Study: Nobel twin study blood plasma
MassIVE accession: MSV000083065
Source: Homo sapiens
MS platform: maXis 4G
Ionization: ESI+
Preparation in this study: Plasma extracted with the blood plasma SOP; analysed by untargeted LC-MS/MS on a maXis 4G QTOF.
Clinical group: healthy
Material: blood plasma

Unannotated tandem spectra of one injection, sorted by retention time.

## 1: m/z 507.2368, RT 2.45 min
127.085(100%) / 155.084(61%) / 110.071(33%) / 263.141(23%) / 213.087(21%) / 421.206(20%) / 253.090(20%) / 328.136(17%) /
280.143(14%) / 162.107(13%)

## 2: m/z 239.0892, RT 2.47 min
239.092(100%) / 123.041(19%) / 225.061(18%) / 153.090(15%) / 183.994(15%) / 179.065(14%) / 224.129(14%) / 220.896(13%) /
112.967(12%) / 147.060(12%)

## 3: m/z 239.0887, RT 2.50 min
239.091(100%) / 141.957(8%) / 161.020(8%) / 194.117(7%) / 201.872(7%) / 139.059(6%) / 152.954(6%) / 137.121(6%) /
223.170(6%) / 195.116(3%)

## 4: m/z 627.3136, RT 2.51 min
627.315(100%) / 528.242(37%) / 197.128(32%) / 342.171(19%) / 431.195(19%) / 169.134(19%) / 316.128(16%) / 324.158(15%) /
335.142(14%) / 126.054(12%)

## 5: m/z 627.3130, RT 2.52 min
627.315(100%) / 528.252(44%) / 431.194(19%) / 126.057(15%) / 334.140(15%) / 529.271(15%) / 511.872(13%) / 213.036(13%) /
270.115(12%) / 299.934(12%)

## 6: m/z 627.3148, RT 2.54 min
627.313(100%) / 528.242(65%) / 431.199(28%) / 197.128(18%) / 316.124(17%) / 408.086(16%) / 126.059(15%) / 317.142(15%) /
227.104(15%) / 529.245(14%)

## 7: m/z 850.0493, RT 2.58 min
807.997(100%) / 850.050(24%) / 175.989(24%) / 675.972(18%) / 639.503(14%) / 781.370(14%) / 563.972(13%) / 809.040(12%) /
543.953(12%) / 745.180(12%)

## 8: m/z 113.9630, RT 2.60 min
113.962(100%) / 100.943(17%) / 84.062(16%) / 108.959(11%)

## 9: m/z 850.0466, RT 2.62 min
808.002(100%) / 149.945(16%) / 359.947(15%) / 228.916(15%) / 247.927(14%) / 712.350(13%) / 694.836(12%) / 850.054(12%) /
187.941(11%) / 290.009(11%)

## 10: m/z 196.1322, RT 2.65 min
196.132(100%) / 179.107(15%) / 78.998(10%) / 153.028(9%) / 109.102(8%) / 187.051(8%) / 122.074(8%) / 156.035(8%) /
169.135(8%) / 150.091(8%)

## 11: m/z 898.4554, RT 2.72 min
898.453(100%) / 239.103(25%) / 182.079(21%) / 622.372(18%) / 259.104(16%) / 807.077(16%) / 409.066(15%) / 861.400(14%) /
594.382(14%) / 231.095(13%)

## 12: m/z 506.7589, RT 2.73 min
506.758(100%) / 129.100(33%) / 84.078(29%) / 502.255(23%) / 497.792(20%) / 436.913(18%) / 244.132(18%) / 86.097(16%) /
285.980(15%) / 417.009(14%)
